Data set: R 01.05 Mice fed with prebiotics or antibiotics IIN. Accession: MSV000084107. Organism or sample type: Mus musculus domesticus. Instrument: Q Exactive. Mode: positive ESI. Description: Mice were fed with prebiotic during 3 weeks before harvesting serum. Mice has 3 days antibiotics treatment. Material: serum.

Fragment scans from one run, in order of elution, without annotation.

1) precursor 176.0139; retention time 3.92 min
55.9354 (24), 72.9380 (5), 78.9980 (9), 88.9691 (3), 90.9484 (4),
97.0083 (46), 102.0559 (3), 106.9926 (49), 125.0030 (100), 128.9512 (10),
135.9459 (5), 146.9616 (7), 158.0031 (23), 176.0140 (14)

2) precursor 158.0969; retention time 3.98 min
53.0396 (7), 55.9354 (34), 70.9427 (5), 72.9381 (7), 78.9979 (16),
90.9484 (4), 95.0499 (5), 97.0083 (65), 106.9926 (53), 111.9689 (8),
125.0030 (100), 128.9514 (8), 146.9616 (5), 158.0969 (43)

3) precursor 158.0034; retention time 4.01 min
53.0395 (8), 54.9480 (3), 55.9354 (21), 70.9427 (6), 72.9380 (3),
78.9979 (15), 95.0498 (4), 97.0083 (67), 106.9926 (47), 111.9689 (9),
125.0030 (100), 128.9511 (6), 129.9793 (4), 146.9617 (6)

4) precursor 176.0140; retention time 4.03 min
55.9354 (24), 72.9381 (6), 78.9980 (13), 97.0083 (47), 102.0557 (4),
106.9926 (49), 125.0030 (100), 128.9513 (12), 130.0657 (4), 135.9459 (6),
146.9617 (9), 153.9561 (4), 158.0034 (25), 176.0141 (13)

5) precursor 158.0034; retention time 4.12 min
53.0395 (4), 54.9478 (3), 55.9354 (21), 70.9426 (3), 72.9380 (3),
78.9979 (15), 95.0498 (4), 97.0083 (58), 106.9926 (43), 111.9691 (6),
125.0030 (100), 128.9509 (5), 146.9617 (3), 158.0034 (3)

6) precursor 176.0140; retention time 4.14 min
55.9353 (19), 72.9381 (4), 78.9979 (13), 88.9688 (3), 97.0083 (42),
102.0556 (3), 106.9927 (47), 125.0031 (100), 128.9514 (10), 135.9458 (6),
146.9618 (6), 148.0189 (4), 158.0033 (28), 176.0141 (12)

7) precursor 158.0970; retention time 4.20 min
53.0396 (4), 55.9354 (20), 72.9378 (3), 78.9978 (13), 90.9484 (2),
95.0497 (3), 97.0083 (64), 106.9925 (47), 111.9690 (3), 125.0029 (100),
128.9513 (6), 135.9457 (3), 146.9615 (4), 158.0968 (31)

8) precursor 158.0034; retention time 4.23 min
53.0395 (4), 55.9354 (12), 78.9979 (13), 88.9690 (2), 95.0498 (2),
97.0083 (63), 106.9926 (49), 111.9688 (2), 112.0764 (2), 125.0030 (100),
128.9512 (3), 135.9457 (3), 146.9613 (2), 158.0037 (2)

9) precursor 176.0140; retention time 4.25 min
55.9354 (9), 78.9978 (9), 97.0083 (41), 102.0557 (2), 106.9926 (45),
125.0030 (100), 128.9515 (6), 130.0085 (2), 130.0654 (4), 135.9458 (3),
146.9611 (4), 148.0183 (2), 158.0033 (23), 176.0138 (14)

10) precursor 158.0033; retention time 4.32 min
53.0395 (3), 55.9354 (12), 72.9379 (2), 78.9978 (17), 95.0495 (2),
97.0083 (65), 106.9926 (43), 125.0030 (100), 128.9509 (2), 130.0078 (3),
130.0653 (1), 135.9456 (2), 141.0184 (1), 158.0036 (2)

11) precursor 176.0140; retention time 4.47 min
55.9354 (5), 56.0505 (2), 78.9979 (10), 94.9189 (2), 97.0083 (51),
102.0557 (3), 106.9926 (45), 125.0030 (100), 128.9514 (4), 130.0087 (3),
130.0658 (4), 148.0191 (5), 158.0032 (25), 176.0137 (13)

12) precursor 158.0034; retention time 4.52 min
53.0395 (2), 55.9354 (10), 70.0661 (2), 78.9979 (16), 95.0497 (3),
97.0083 (68), 106.9926 (49), 112.0763 (3), 120.0242 (3), 125.0029 (100),
128.9511 (2), 141.0186 (3), 148.0189 (4), 158.0032 (3)

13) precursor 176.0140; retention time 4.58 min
55.9353 (4), 73.9071 (2), 78.9979 (10), 97.0084 (42), 102.0556 (2),
106.9925 (41), 125.0030 (100), 128.9516 (3), 130.0084 (5), 130.0652 (5),
148.0193 (3), 158.0032 (29), 176.0137 (13)

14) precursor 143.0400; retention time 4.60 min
55.0188 (34), 69.0344 (49), 120.0242 (100)

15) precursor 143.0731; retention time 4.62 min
60.0618 (9), 69.0344 (22), 78.9981 (11), 97.0080 (10), 117.0704 (12),
120.0243 (33), 143.0732 (100)

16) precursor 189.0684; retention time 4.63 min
59.0000 (1), 73.0074 (1), 116.0580 (2), 118.0660 (16), 118.0738 (3),
119.0692 (36), 143.0690 (3), 144.0766 (6), 145.0847 (23), 146.0603 (23),
147.0639 (100), 171.0643 (7)

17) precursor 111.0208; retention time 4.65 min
55.0189 (57), 55.0552 (100), 56.9657 (76), 57.9359 (47), 83.0503 (80),
83.0614 (59), 88.0049 (68)

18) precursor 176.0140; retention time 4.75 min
55.9353 (4), 56.0503 (4), 78.9978 (12), 97.0083 (48), 102.0555 (4),
106.9926 (50), 125.0030 (100), 130.0084 (6), 130.0654 (5), 148.0184 (9),
158.0035 (26), 158.0611 (3), 176.0142 (14)

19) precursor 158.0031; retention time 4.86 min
55.9354 (5), 78.9979 (14), 83.0500 (3), 95.0861 (6), 97.0083 (66),
106.9926 (44), 112.0764 (4), 112.1125 (4), 117.9603 (2), 120.0242 (3),
125.0030 (100), 130.0085 (5), 130.0651 (5), 148.0189 (6)

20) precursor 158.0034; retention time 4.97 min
53.0396 (2), 55.9354 (6), 78.9979 (14), 95.0864 (7), 97.0083 (66),
106.9926 (49), 112.0765 (2), 112.1126 (3), 117.9599 (3), 120.0237 (3),
125.0030 (100), 130.0080 (7), 141.0187 (2), 148.0188 (10)

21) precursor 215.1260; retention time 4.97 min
53.0396 (4), 55.0551 (5), 74.0972 (11), 81.0708 (4), 86.0973 (5),
95.0499 (6), 95.0865 (4), 148.9075 (4), 160.1908 (4), 169.0766 (12),
215.1259 (100)

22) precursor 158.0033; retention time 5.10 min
53.0394 (2), 55.9353 (5), 78.9978 (13), 95.0860 (3), 97.0083 (62),
106.9925 (48), 112.1123 (3), 120.0240 (4), 125.0029 (100), 130.0084 (6),
130.0660 (3), 141.0184 (4), 148.0187 (8), 158.0032 (2)

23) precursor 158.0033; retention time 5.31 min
55.9353 (4), 68.9998 (2), 78.9979 (11), 93.0372 (2), 97.0084 (62),
106.9926 (46), 112.0764 (2), 120.0241 (5), 125.0030 (100), 130.0082 (8),
130.0656 (3), 141.0187 (4), 148.0195 (9), 158.0038 (3)

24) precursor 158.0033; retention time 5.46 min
55.9353 (6), 78.9979 (14), 84.0816 (3), 95.0860 (3), 97.0083 (67),
106.9926 (49), 112.0766 (3), 112.1128 (2), 120.0241 (6), 125.0030 (100),
130.0083 (8), 130.0654 (5), 141.0187 (4), 148.0191 (10)

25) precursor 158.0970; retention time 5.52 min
55.9353 (5), 78.9978 (14), 95.0502 (2), 97.0083 (65), 106.9926 (50),
112.1127 (2), 117.9599 (3), 120.0240 (5), 125.0030 (100), 130.0082 (10),
130.0656 (4), 141.0185 (7), 148.0185 (10), 158.0968 (98)

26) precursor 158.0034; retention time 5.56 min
55.9352 (5), 70.0658 (2), 76.9338 (2), 78.9977 (13), 97.0083 (65),
106.9925 (49), 112.0764 (3), 112.1129 (2), 120.0241 (7), 125.0029 (100),
130.0083 (10), 141.0186 (4), 148.0186 (12), 158.0032 (4)

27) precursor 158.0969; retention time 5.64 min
55.9353 (6), 78.9978 (18), 95.0862 (4), 97.0083 (58), 106.9926 (48),
112.0762 (3), 112.1128 (2), 120.0240 (4), 125.0029 (100), 130.0082 (11),
130.0654 (3), 141.0182 (5), 148.0186 (10), 158.0968 (83)

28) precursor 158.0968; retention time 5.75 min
55.9354 (6), 56.0503 (3), 78.9978 (19), 95.0865 (3), 97.0082 (66),
106.9925 (43), 112.0763 (3), 112.1128 (4), 120.0244 (6), 125.0029 (100),
130.0086 (10), 141.0184 (7), 148.0186 (16), 158.0968 (85)

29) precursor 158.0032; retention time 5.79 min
55.0550 (2), 55.9352 (3), 60.9875 (2), 63.9358 (2), 78.9979 (15),
97.0083 (67), 106.9926 (49), 112.0761 (4), 120.0239 (6), 125.0029 (100),
130.0086 (10), 141.0180 (3), 148.0193 (10), 158.0034 (3)

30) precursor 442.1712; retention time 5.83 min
53.0341 (5), 79.9501 (5), 146.0587 (5), 188.1068 (9), 201.2160 (5),
220.1336 (11), 230.1178 (11), 248.1282 (100), 266.1396 (33), 442.1695 (43)

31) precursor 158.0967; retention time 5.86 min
55.9352 (3), 72.0815 (2), 78.9979 (15), 84.0816 (3), 97.0082 (63),
106.9925 (54), 112.0761 (2), 120.0240 (9), 125.0029 (100), 130.0083 (9),
140.0707 (2), 141.0186 (6), 148.0185 (14), 158.0966 (92)

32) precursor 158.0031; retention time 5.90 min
53.0396 (2), 55.9352 (2), 56.0504 (2), 78.9979 (14), 97.0082 (63),
106.9925 (46), 112.0766 (2), 112.1129 (3), 120.0242 (6), 125.0029 (100),
130.0084 (10), 141.0184 (2), 148.0190 (11), 158.0032 (2)

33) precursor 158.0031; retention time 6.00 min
55.9352 (4), 78.9979 (17), 95.0862 (2), 97.0083 (79), 106.9925 (48),
112.0765 (3), 112.1125 (2), 120.0241 (8), 125.0030 (100), 130.0083 (11),
130.0652 (2), 141.0181 (3), 148.0188 (16), 158.0033 (3)

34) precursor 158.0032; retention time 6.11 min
55.9352 (4), 70.0658 (2), 78.9978 (14), 95.0863 (2), 97.0083 (66),
106.9926 (47), 112.0765 (3), 120.0239 (7), 125.0030 (100), 130.0090 (10),
130.0655 (3), 141.0188 (4), 148.0187 (12), 158.0036 (2)

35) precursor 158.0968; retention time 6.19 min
55.9353 (5), 72.0454 (4), 78.9978 (18), 97.0083 (68), 106.9925 (44),
112.0760 (5), 112.1125 (4), 120.0240 (9), 125.0030 (95), 130.0085 (9),
130.0656 (4), 141.0185 (7), 148.0184 (15), 158.0968 (100)

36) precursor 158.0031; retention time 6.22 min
53.0397 (2), 55.9352 (3), 58.0659 (2), 78.9978 (19), 97.0083 (76),
106.9926 (50), 112.0762 (4), 120.0241 (8), 125.0029 (100), 130.0085 (13),
130.0653 (2), 141.0182 (3), 148.0189 (14), 158.0031 (2)

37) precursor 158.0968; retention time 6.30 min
55.9352 (5), 60.9875 (3), 67.9477 (6), 78.9978 (15), 97.0083 (70),
106.9925 (50), 112.0759 (3), 120.0241 (7), 125.0030 (100), 130.0086 (11),
130.0657 (3), 141.0189 (9), 148.0186 (12), 158.0968 (87)

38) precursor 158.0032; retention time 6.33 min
53.0397 (2), 55.9353 (4), 58.0660 (2), 78.9979 (19), 97.0083 (70),
106.9926 (50), 112.0767 (2), 120.0239 (8), 125.0030 (100), 130.0084 (8),
130.0659 (2), 141.0188 (3), 148.0190 (15), 158.0033 (4)

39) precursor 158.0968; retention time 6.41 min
55.9354 (3), 56.0503 (2), 72.0818 (2), 78.9980 (15), 95.0861 (3),
97.0083 (61), 106.9926 (44), 112.0761 (3), 120.0240 (8), 125.0030 (100),
130.0085 (11), 141.0188 (5), 148.0188 (12), 158.0968 (88)

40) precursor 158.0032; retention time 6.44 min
55.9353 (4), 68.0833 (4), 68.0866 (3), 78.9978 (18), 97.0082 (72),
106.9926 (54), 112.0762 (4), 120.0240 (9), 125.0029 (100), 130.0082 (11),
130.0657 (3), 141.0181 (5), 148.0188 (14), 158.0034 (4)

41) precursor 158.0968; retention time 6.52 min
55.9353 (4), 58.0661 (2), 68.0270 (4), 78.9978 (16), 97.0083 (62),
106.9925 (41), 112.0763 (5), 117.9603 (3), 120.0238 (9), 125.0030 (100),
130.0079 (8), 141.0184 (6), 148.0184 (13), 158.0967 (80)

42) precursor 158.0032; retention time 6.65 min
53.0395 (3), 55.9353 (3), 58.0661 (2), 78.9979 (14), 97.0083 (68),
106.9926 (51), 117.9885 (2), 120.0240 (8), 125.0030 (100), 130.0085 (8),
130.0656 (3), 141.0187 (4), 148.0188 (13), 158.0031 (3)

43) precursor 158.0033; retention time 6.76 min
55.9353 (4), 59.9341 (2), 78.9978 (16), 79.9417 (2), 97.0083 (67),
106.9926 (45), 112.0762 (3), 112.1123 (3), 117.9602 (3), 120.0239 (7),
125.0029 (100), 130.0084 (12), 141.0186 (4), 148.0187 (14)

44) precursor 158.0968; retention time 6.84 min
55.9353 (5), 70.0659 (2), 72.0452 (2), 78.9979 (16), 97.0083 (69),
106.9925 (49), 112.0761 (2), 120.0239 (7), 125.0030 (100), 130.0082 (10),
140.0709 (2), 141.0188 (6), 148.0188 (15), 158.0968 (85)

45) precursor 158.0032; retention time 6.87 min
55.9353 (3), 58.0660 (2), 78.9978 (14), 86.0971 (2), 97.0083 (60),
106.9925 (49), 112.1128 (3), 117.9605 (2), 120.0238 (7), 125.0029 (100),
130.0082 (9), 141.0185 (3), 148.0187 (13), 158.0035 (3)

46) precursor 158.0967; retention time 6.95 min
55.9353 (4), 78.9978 (16), 86.0973 (2), 97.0083 (61), 106.9926 (43),
112.0764 (2), 112.1125 (3), 120.0240 (7), 125.0029 (100), 130.0082 (11),
130.0654 (2), 141.0185 (6), 148.0189 (14), 158.0968 (79)

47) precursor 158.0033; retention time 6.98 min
55.9353 (5), 78.9979 (17), 97.0083 (63), 106.9925 (49), 112.0761 (3),
117.9595 (2), 120.0243 (10), 120.0317 (2), 125.0030 (100), 130.0083 (11),
130.0653 (2), 141.0185 (4), 148.0190 (19), 158.0028 (2)

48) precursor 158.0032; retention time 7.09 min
55.9352 (4), 78.9977 (16), 95.0861 (2), 97.0083 (60), 106.9925 (48),
112.0762 (2), 112.1127 (4), 120.0235 (8), 125.0029 (100), 127.0072 (2),
130.0082 (12), 141.0184 (4), 148.0186 (11), 158.0037 (3)

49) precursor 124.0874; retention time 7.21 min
68.0506 (9), 96.0450 (34), 112.0400 (45), 124.0873 (100)

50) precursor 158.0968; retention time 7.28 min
55.9353 (5), 76.9341 (2), 78.9978 (16), 97.0083 (70), 106.9925 (50),
112.0763 (3), 112.1125 (4), 113.0239 (4), 120.0242 (9), 125.0030 (100),
130.0080 (12), 141.0185 (8), 148.0191 (14), 158.0968 (98)

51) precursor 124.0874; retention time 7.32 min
82.1149 (8), 83.9980 (9), 96.0453 (30), 112.0400 (53), 124.0874 (100)

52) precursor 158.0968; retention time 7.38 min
55.9354 (4), 58.0660 (2), 76.9339 (2), 78.9979 (15), 88.0766 (2),
97.0083 (62), 106.9926 (48), 112.1128 (3), 120.0242 (7), 125.0030 (100),
130.0079 (11), 141.0184 (7), 148.0188 (14), 158.0969 (93)

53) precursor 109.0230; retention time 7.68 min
55.0553 (16), 67.0551 (100), 68.0503 (15), 81.0708 (28)

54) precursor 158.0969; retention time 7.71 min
55.9354 (3), 57.0708 (2), 78.9979 (16), 97.0083 (68), 102.0552 (2),
102.0923 (3), 106.9925 (49), 112.0765 (3), 120.0240 (8), 125.0030 (100),
130.0083 (12), 141.0187 (8), 148.0188 (16), 158.0968 (94)

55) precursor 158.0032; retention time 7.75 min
55.9353 (6), 58.0662 (3), 78.9980 (19), 97.0083 (65), 102.0922 (3),
106.9927 (41), 112.0759 (4), 112.1126 (4), 120.0239 (11), 125.0030 (100),
130.0084 (9), 141.0186 (6), 148.0189 (16), 158.0038 (5)

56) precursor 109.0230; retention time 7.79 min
67.0551 (100), 68.0501 (27), 72.9383 (39), 81.0706 (41), 87.0051 (28)

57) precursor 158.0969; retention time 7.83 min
55.9353 (5), 58.0662 (3), 78.9978 (16), 97.0083 (57), 106.9925 (47),
112.0763 (3), 112.1125 (2), 117.9598 (3), 120.0239 (8), 125.0030 (100),
130.0081 (12), 141.0186 (7), 148.0189 (14), 158.0969 (96)

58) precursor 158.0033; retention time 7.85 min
55.9353 (3), 76.9340 (3), 78.9979 (14), 95.0503 (2), 97.0083 (59),
102.0923 (3), 106.9926 (45), 112.1124 (3), 120.0244 (8), 125.0030 (100),
130.0082 (14), 130.0652 (3), 148.0189 (13), 158.0031 (3)

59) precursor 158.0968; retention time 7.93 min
55.9353 (4), 56.0504 (4), 78.9978 (15), 97.0083 (69), 102.0925 (3),
106.9926 (41), 112.1126 (3), 120.0240 (12), 125.0029 (100), 130.0084 (13),
140.0706 (2), 141.0188 (8), 148.0190 (15), 158.0968 (98)

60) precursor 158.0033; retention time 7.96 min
55.9353 (4), 58.0661 (3), 64.9661 (2), 78.9979 (18), 97.0084 (64),
102.0917 (2), 106.9926 (38), 112.0758 (2), 120.0243 (10), 125.0030 (100),
130.0084 (12), 141.0183 (3), 148.0189 (12), 158.0023 (2)

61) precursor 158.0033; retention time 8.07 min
55.9353 (4), 56.0505 (3), 58.0661 (4), 78.9979 (16), 97.0083 (71),
106.9926 (50), 112.0755 (2), 112.1127 (3), 120.0240 (9), 125.0030 (100),
130.0086 (12), 141.0177 (2), 148.0189 (14), 158.0032 (3)

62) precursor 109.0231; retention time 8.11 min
50.9595 (27), 67.0552 (100), 68.0504 (69), 81.0707 (32)

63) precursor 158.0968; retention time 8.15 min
53.0395 (2), 55.9353 (4), 78.9979 (16), 97.0083 (72), 106.9925 (41),
112.0763 (4), 112.1128 (3), 117.9602 (2), 120.0242 (7), 125.0029 (100),
130.0083 (13), 141.0184 (7), 148.0187 (15), 158.0969 (85)

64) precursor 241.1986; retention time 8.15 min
75.0269 (41), 93.0374 (100), 116.0531 (18), 191.1514 (5), 200.2024 (6),
219.8994 (4), 241.1989 (25)

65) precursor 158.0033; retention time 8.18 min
55.9352 (3), 56.0096 (2), 58.0660 (4), 78.9978 (16), 97.0083 (66),
106.9926 (49), 112.0762 (3), 112.1123 (2), 120.0239 (7), 125.0029 (100),
130.0082 (13), 141.0182 (4), 148.0191 (14), 158.0031 (3)

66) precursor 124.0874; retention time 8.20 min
53.0230 (6), 69.0299 (9), 96.0451 (15), 112.0401 (43), 124.0873 (100)

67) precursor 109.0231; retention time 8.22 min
65.9153 (29), 67.0552 (100), 68.0506 (45), 69.0418 (28), 72.9377 (37),
81.0706 (47)

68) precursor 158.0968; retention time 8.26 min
55.9353 (6), 60.9874 (3), 78.9978 (16), 95.0498 (3), 97.0083 (70),
106.9925 (47), 112.0764 (3), 117.9604 (3), 120.0240 (9), 125.0029 (98),
130.0085 (15), 141.0184 (7), 148.0187 (16), 158.0968 (100)

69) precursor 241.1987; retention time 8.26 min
57.0706 (4), 59.0270 (5), 75.0270 (39), 93.0374 (100), 116.0533 (21),
200.2015 (10), 241.1991 (19)

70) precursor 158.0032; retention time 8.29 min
55.9353 (5), 78.9978 (17), 86.0968 (2), 97.0083 (65), 102.0918 (3),
106.9926 (49), 112.0768 (2), 112.1128 (3), 120.0243 (13), 125.0030 (100),
130.0080 (12), 141.0186 (5), 148.0189 (16), 158.0030 (5)

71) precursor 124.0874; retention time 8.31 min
69.0283 (11), 96.0451 (27), 112.0400 (35), 124.0872 (100)

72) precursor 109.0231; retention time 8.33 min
67.0550 (100), 81.0706 (57), 82.0516 (37)

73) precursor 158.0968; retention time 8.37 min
55.9353 (7), 58.0662 (2), 72.0454 (2), 78.9979 (15), 97.0083 (59),
106.9926 (49), 112.0762 (2), 117.9597 (2), 120.0241 (9), 125.0030 (100),
130.0082 (12), 141.0186 (7), 148.0188 (16), 158.0968 (95)

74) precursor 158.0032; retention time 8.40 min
55.9354 (4), 65.0361 (2), 78.9979 (16), 97.0083 (69), 106.9926 (48),
112.0761 (3), 112.1128 (3), 120.0240 (10), 125.0030 (100), 128.0501 (2),
130.0083 (13), 141.0185 (3), 148.0187 (15), 158.0040 (2)

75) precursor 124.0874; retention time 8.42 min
96.0449 (23), 112.0397 (49), 124.0874 (100)

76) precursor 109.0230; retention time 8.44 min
64.0500 (50), 67.0552 (100), 68.0505 (54), 72.9380 (60)

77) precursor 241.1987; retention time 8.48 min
57.0706 (4), 75.0269 (41), 93.0374 (100), 93.0981 (4), 95.0859 (4),
105.8595 (4), 115.0577 (4), 116.0533 (19), 134.0454 (5), 200.2013 (5),
241.1981 (25)

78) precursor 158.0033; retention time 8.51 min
55.9353 (4), 57.0708 (4), 78.9980 (14), 97.0083 (72), 106.9925 (45),
112.1125 (4), 117.9603 (3), 120.0241 (7), 125.0030 (100), 130.0083 (13),
130.0657 (3), 141.0183 (3), 148.0186 (18), 158.0034 (3)

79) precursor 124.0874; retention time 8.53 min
96.0451 (20), 112.0400 (29), 121.8951 (7), 124.0874 (100)

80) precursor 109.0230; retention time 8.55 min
56.9918 (37), 67.0551 (100), 68.0503 (59), 87.0045 (47), 88.8766 (41)

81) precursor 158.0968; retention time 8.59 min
55.9354 (5), 56.0503 (2), 58.0659 (3), 78.9980 (15), 97.0083 (65),
106.9926 (47), 112.1124 (4), 117.9599 (4), 120.0242 (10), 125.0029 (92),
130.0080 (12), 141.0186 (11), 148.0190 (15), 158.0968 (100)

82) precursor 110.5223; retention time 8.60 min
55.6789 (35), 60.7540 (35), 62.7973 (40), 69.1813 (38), 72.9379 (100),
73.3077 (42), 85.1122 (43)

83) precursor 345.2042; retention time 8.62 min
112.1002 (12), 114.9349 (4), 302.0226 (6), 340.8996 (5), 345.2043 (100)

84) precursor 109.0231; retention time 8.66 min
67.0552 (100), 68.0503 (100), 68.9748 (73)

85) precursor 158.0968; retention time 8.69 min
55.9352 (6), 76.9340 (3), 78.9979 (14), 97.0083 (58), 106.9925 (45),
112.0762 (3), 112.1123 (4), 117.9606 (3), 120.0239 (7), 125.0030 (94),
130.0085 (14), 141.0185 (8), 148.0190 (14), 158.0968 (100)

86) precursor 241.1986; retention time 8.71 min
55.0551 (9), 63.0284 (4), 75.0269 (44), 93.0374 (100), 116.0534 (21),
198.1719 (5), 200.2012 (12), 241.1986 (27)

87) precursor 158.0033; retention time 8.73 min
55.9353 (4), 58.0659 (4), 60.9875 (4), 68.9355 (4), 78.9978 (16),
89.1001 (2), 97.0083 (63), 102.0915 (3), 106.9926 (49), 120.0241 (9),
125.0030 (100), 130.0083 (12), 141.0186 (3), 148.0192 (20)

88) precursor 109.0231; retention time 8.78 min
67.0552 (100), 68.0503 (79), 72.9379 (49), 81.0705 (47), 90.9483 (51),
95.1172 (42)

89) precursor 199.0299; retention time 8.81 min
55.9354 (11), 74.0973 (26), 78.9978 (13), 97.0083 (32), 100.0764 (5),
106.9926 (54), 120.0241 (3), 125.0030 (100), 128.9508 (9), 130.0080 (10),
146.9616 (5), 148.0188 (12), 158.0032 (53), 176.0138 (19)

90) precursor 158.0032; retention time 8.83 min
56.0503 (4), 68.9366 (3), 78.9980 (15), 97.0083 (68), 102.0924 (4),
106.9925 (49), 112.0761 (3), 112.1124 (3), 120.0239 (10), 125.0030 (100),
130.0086 (15), 130.0655 (3), 141.0187 (4), 148.0188 (16)

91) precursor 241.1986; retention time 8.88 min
62.9906 (6), 67.0553 (3), 73.0871 (4), 75.0269 (41), 81.0016 (5),
89.0972 (4), 93.0374 (100), 95.1030 (3), 105.1072 (4), 115.0581 (5),
116.0530 (25), 196.2008 (4), 237.9072 (4), 241.1985 (28)
